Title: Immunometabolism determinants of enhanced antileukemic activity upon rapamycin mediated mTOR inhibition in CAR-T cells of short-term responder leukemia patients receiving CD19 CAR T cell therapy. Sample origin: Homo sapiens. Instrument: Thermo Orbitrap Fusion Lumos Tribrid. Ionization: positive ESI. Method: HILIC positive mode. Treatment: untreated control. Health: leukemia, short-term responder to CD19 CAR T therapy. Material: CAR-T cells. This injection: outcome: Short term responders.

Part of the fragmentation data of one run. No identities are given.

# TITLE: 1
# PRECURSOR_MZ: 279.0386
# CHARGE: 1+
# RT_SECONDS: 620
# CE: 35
# Mass|rel_int
46.0121|520
60.9198|490
98.9750|1000
158.9963|574
188.0939|477
273.1772|473

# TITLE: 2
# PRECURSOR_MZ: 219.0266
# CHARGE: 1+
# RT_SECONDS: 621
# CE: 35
# Mass|rel_int
42.7984|449
47.4886|490
48.7203|446
50.7252|1000
55.1077|504
59.2156|487
65.1154|450
100.0423|496
102.4790|499
120.6759|605
141.7313|464
152.4600|415
156.8740|458

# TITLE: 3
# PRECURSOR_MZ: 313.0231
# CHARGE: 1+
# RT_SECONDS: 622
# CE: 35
# Mass|rel_int
62.9380|467
283.0124|722
291.9283|490
313.0214|1000

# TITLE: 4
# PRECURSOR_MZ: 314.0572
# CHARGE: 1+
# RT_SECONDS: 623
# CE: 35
# Mass|rel_int
89.0746|418
167.1052|603
178.8500|443
221.1831|427
314.0579|1000

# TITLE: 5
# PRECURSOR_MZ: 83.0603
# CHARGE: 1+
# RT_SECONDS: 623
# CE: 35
# Mass|rel_int
42.0337|1000

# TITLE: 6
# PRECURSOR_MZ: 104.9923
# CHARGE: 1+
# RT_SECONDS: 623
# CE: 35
# Mass|rel_int
50.4432|21
50.7247|30
64.0156|1000
78.7540|23
96.1144|24
97.0403|22
101.8045|24

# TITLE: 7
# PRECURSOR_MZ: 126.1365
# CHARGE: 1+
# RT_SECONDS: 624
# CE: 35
# Mass|rel_int
42.0416|137
44.0463|54
48.0744|103
58.0698|33
60.0744|80
61.0917|251
62.0885|1000
65.0866|135
126.1362|174

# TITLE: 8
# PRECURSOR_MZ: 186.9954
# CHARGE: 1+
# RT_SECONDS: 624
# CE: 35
# Mass|rel_int
104.9921|1000

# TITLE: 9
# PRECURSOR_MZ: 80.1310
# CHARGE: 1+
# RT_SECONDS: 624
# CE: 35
# Mass|rel_int
42.0416|76
44.0463|329
45.0526|12
48.0745|33
58.0698|45
60.0744|251
61.0808|11
61.0917|66
62.0885|1000
63.0948|12
63.9771|12

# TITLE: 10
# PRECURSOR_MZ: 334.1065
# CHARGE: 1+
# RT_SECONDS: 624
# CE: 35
# Mass|rel_int
128.9533|12
170.1003|1000
171.1034|15

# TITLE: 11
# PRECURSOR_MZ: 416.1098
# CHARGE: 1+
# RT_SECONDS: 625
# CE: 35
# Mass|rel_int
104.9922|12
170.1003|1000
171.1035|26
252.1033|41
334.1062|69

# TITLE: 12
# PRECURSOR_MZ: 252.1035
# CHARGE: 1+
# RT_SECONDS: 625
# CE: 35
# Mass|rel_int
170.1002|1000

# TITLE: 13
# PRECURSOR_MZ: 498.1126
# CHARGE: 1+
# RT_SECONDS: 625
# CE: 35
# Mass|rel_int
104.9922|18
170.1003|1000
171.1034|21
252.1034|46
334.1063|203

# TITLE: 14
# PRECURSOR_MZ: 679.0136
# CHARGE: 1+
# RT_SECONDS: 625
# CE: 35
# Mass|rel_int
104.9922|698
186.9952|806
268.9983|1000
270.0015|15
351.0011|112
433.0039|384
434.0074|11
515.0064|60

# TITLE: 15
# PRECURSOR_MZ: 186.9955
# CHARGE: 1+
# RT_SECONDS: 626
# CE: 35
# Mass|rel_int
77.0217|111
104.9921|1000
105.9955|932
163.8344|98

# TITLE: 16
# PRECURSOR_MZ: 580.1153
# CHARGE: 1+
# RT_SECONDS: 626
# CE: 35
# Mass|rel_int
104.9922|33
170.1002|1000
171.1034|18
186.9952|21
252.1032|55
268.9981|21
334.1059|475
335.1092|17

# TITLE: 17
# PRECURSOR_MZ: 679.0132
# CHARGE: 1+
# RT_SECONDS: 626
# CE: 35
# Mass|rel_int
104.9921|917
105.9954|98
186.9952|918
187.9985|237
188.9990|11
268.9981|1000
270.0016|420
271.0033|24
351.0010|86
352.0044|84
433.0039|264
434.0073|285
435.0079|25
515.0066|36
516.0104|56

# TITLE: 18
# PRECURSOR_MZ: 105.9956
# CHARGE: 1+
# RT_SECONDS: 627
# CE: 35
# Mass|rel_int
50.6642|1000
64.0539|959
72.5312|994
78.1159|940

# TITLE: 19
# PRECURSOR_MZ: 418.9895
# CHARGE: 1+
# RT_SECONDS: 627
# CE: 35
# Mass|rel_int
90.9764|84
104.9921|1000
105.9954|14
172.9795|103
186.9952|530
187.9986|13
254.9826|135
268.9983|134

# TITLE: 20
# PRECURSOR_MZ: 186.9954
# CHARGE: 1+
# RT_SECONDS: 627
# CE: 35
# Mass|rel_int
45.9585|738
47.9227|656
93.0280|744
104.9919|1000

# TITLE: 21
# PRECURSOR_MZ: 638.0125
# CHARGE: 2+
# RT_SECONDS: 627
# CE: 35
# Mass|rel_int
104.9921|286
186.9952|614
228.9834|36
268.9981|1000
270.0013|13
351.0010|71
392.9889|21
433.0038|339
474.9916|10
515.0063|250
597.0095|42
679.0120|22

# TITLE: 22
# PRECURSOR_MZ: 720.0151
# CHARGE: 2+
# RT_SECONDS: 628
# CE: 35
# Mass|rel_int
104.9921|244
186.9953|577
187.9986|12
228.9836|17
268.9984|1000
270.0015|28
351.0012|79
433.0043|360
434.0077|17
515.0070|326
516.0107|19
597.0104|87
679.0129|53
761.0157|21
843.0170|11

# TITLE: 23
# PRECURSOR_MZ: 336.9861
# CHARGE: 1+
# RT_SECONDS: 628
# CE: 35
# Mass|rel_int
90.9765|125
104.9921|1000
152.9590|47
172.9795|115
186.9953|383
254.9827|43
268.9976|13
296.0658|16

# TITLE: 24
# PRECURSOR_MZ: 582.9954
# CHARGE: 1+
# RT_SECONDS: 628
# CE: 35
# Mass|rel_int
90.9765|33
104.9922|1000
170.1003|34
171.1037|11
172.9796|83
186.9953|830
187.9987|14
254.9826|298
268.9984|939
270.0018|24
336.1111|14
336.9854|19
351.0012|47
418.9885|48
433.0041|45

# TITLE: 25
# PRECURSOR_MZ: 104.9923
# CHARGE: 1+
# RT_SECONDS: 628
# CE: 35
# Mass|rel_int
50.8964|70
55.5499|80
56.5421|71
56.6193|78
59.7357|79
60.2552|62
64.0156|1000
64.4055|70
81.1393|68
81.5971|73
87.3312|74

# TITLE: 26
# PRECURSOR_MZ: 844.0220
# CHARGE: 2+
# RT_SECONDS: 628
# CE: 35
# Mass|rel_int
104.9922|197
105.9955|13
186.9953|561
187.9986|85
268.9985|1000
270.0016|240
271.0028|14
351.0013|76
352.0047|24
433.0044|326
434.0077|145
435.0094|10
515.0072|424
516.0106|280
517.0121|21
597.0104|62
598.0139|53
679.0131|33
680.0166|29
761.0154|12

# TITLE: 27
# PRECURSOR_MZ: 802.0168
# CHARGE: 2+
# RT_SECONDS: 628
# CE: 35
# Mass|rel_int
104.9922|183
186.9954|528
187.9985|13
268.9992|1000
270.0016|36
351.0019|81
433.0049|393
434.0082|24
515.0080|371
516.0113|28
597.0112|112
679.0138|96
761.0168|50
843.0196|38

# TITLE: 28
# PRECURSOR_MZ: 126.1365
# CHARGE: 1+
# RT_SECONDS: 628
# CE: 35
# Mass|rel_int
42.0416|105
48.0745|115
61.0917|225
62.0885|1000
105.9763|95
126.1362|99

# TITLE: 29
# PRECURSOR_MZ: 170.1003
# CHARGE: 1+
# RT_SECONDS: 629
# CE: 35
# Mass|rel_int
41.9914|80
63.9381|73
102.0328|71
149.8965|81
170.1000|1000

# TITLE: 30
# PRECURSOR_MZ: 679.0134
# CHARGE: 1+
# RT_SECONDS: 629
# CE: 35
# Mass|rel_int
68.0658|48
104.9921|1000
105.9954|95
106.9965|120
127.0511|45
132.9359|47
140.1755|43
186.9952|947
187.9987|115
188.9997|154
205.9314|47
233.7337|45
268.9984|815
270.0018|338
271.0029|391
272.8090|45
325.0295|50
351.0008|98
352.0031|52
353.0082|57
433.0047|126
434.0074|115
435.0092|251
517.0142|58
535.5151|53
548.9982|45
610.0771|53

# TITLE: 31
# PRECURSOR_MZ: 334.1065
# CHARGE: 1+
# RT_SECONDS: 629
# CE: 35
# Mass|rel_int
128.9532|11
170.1002|1000
171.1034|16
211.1267|11

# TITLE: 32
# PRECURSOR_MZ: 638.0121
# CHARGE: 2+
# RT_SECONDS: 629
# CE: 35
# Mass|rel_int
104.9921|279
186.9952|634
187.9986|17
268.9981|1000
270.0014|47
351.0009|79
433.0038|354
434.0070|26
515.0063|285
516.0096|18
597.0094|47
679.0116|21

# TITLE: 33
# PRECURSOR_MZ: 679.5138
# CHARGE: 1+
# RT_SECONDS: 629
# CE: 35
# Mass|rel_int
104.9922|741
186.9952|838
187.9986|12
268.9983|1000
270.0015|26
351.0009|114
433.0039|430
434.0076|16
515.0065|69

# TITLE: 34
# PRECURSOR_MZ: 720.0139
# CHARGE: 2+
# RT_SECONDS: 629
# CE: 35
# Mass|rel_int
104.9922|245
186.9954|574
187.9987|25
228.9836|22
268.9985|1000
270.0018|65
351.0015|77
433.0045|358
434.0079|43
515.0073|308
516.0109|48
597.0106|78
598.0142|15
679.0132|49
761.0157|18
843.0182|11

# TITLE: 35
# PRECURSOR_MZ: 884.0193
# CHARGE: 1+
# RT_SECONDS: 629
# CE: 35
# Mass|rel_int
104.9922|537
186.9953|701
187.9985|13
268.9985|1000
270.0016|27
351.0014|80
433.0044|371
434.0078|18
515.0071|363
516.0104|21
597.0103|77
679.0126|43
761.0153|14

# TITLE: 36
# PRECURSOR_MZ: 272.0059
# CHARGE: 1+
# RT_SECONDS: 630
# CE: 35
# Mass|rel_int
59.9515|201
62.0131|191
62.9384|197
104.9920|1000
105.9954|380
221.8328|222

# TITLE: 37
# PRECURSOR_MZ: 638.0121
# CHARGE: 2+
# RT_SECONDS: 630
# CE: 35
# Mass|rel_int
104.9921|348
105.9956|26
178.2905|11
186.9953|712
187.9986|94
228.9836|123
268.9983|1000
270.0017|220
271.0027|24
351.0012|72
352.0044|23
392.9893|63
433.0041|287
434.0076|127
435.0085|17
474.9923|23
515.0068|214
516.0103|126
517.0131|20
597.0093|26
598.0128|25
679.0140|12

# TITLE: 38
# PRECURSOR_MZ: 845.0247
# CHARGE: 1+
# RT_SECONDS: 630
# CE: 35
# Mass|rel_int
104.9921|795
105.9954|58
106.9963|45
186.9952|854
187.9986|151
188.9996|118
268.9981|1000
270.0014|293
271.0027|240
351.0009|81
352.0043|39
353.0057|29
433.0038|356
434.0073|224
435.0085|257
515.0062|189
516.0097|147
517.0112|210
598.0131|12
599.0146|20

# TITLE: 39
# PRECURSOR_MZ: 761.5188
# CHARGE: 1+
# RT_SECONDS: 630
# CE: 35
# Mass|rel_int
104.9922|713
105.9955|17
186.9953|807
187.9986|40
268.9984|1000
270.0016|74
351.0013|87
433.0041|428
434.0076|58
515.0067|151
516.0097|27

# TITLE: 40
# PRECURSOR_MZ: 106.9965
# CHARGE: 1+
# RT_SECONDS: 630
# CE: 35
# Mass|rel_int
45.2429|362
50.7252|1000
55.2750|466
55.5341|345
57.8397|359
60.3922|407
64.1668|370
72.8062|415
94.8481|365

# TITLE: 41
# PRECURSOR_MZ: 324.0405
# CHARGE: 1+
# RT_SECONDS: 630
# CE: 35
# Mass|rel_int
98.0393|11
104.9920|50
119.0079|23
160.0343|1000
161.0182|18
180.9721|13
186.9951|12
192.9779|12
208.8444|12
209.7645|12

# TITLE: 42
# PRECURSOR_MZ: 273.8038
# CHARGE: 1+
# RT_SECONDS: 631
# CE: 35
# Mass|rel_int
48.7878|600
51.3849|587
55.3389|585
56.6325|559
58.1904|585
70.3897|644
74.5033|680
76.7886|569
100.7602|593
127.5437|578
142.8142|597
143.0322|700
149.5979|1000
149.6097|851
149.6217|923
149.6312|811
151.5475|756
199.4804|629

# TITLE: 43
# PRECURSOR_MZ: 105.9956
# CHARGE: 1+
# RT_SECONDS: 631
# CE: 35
# Mass|rel_int
50.9421|774
51.3275|1000
53.3139|854
53.5188|798
54.4634|783
54.7849|850
55.9132|781
68.8475|928
76.5122|772
85.7134|805
90.9453|823
101.7572|837

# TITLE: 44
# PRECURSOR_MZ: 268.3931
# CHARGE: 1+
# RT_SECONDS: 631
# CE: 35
# Mass|rel_int
104.9920|1000
186.9950|50

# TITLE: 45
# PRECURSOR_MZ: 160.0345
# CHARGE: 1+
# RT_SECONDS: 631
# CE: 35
# Mass|rel_int
75.0830|314
99.9563|340
128.9801|346
160.0342|1000

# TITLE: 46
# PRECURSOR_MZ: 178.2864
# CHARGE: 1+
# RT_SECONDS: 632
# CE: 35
# Mass|rel_int
43.6633|414
44.8508|473
50.7246|1000
54.1802|451
63.8275|447
68.2650|433
102.5626|467
114.1697|446
153.9806|476

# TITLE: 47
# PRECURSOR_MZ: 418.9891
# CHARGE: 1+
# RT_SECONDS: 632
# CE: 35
# Mass|rel_int
90.9764|79
104.9920|1000
105.9955|11
172.9794|97
186.9951|524
187.9983|15
254.9825|125
268.9981|129

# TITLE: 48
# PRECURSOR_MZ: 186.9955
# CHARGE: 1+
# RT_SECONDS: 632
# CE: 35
# Mass|rel_int
104.9920|1000

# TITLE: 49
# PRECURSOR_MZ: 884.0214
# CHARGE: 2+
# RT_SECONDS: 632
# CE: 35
# Mass|rel_int
104.9922|165
186.9953|495
187.9985|15
228.9836|19
268.9987|1000
270.0016|48
351.0014|89
433.0044|417
434.0077|34
515.0072|419
516.0107|42
597.0106|130
598.0139|16
679.0130|122
680.0163|17
761.0158|71
762.0189|11
843.0182|71
844.0216|13
925.0206|21

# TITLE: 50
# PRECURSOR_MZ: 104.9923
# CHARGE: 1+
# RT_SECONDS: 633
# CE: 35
# Mass|rel_int
61.0099|75
64.0156|1000
77.8996|87
78.9516|90

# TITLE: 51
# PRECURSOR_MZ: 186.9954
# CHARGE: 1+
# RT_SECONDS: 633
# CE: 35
# Mass|rel_int
92.0205|195
104.9920|1000
105.9953|787
143.0364|193
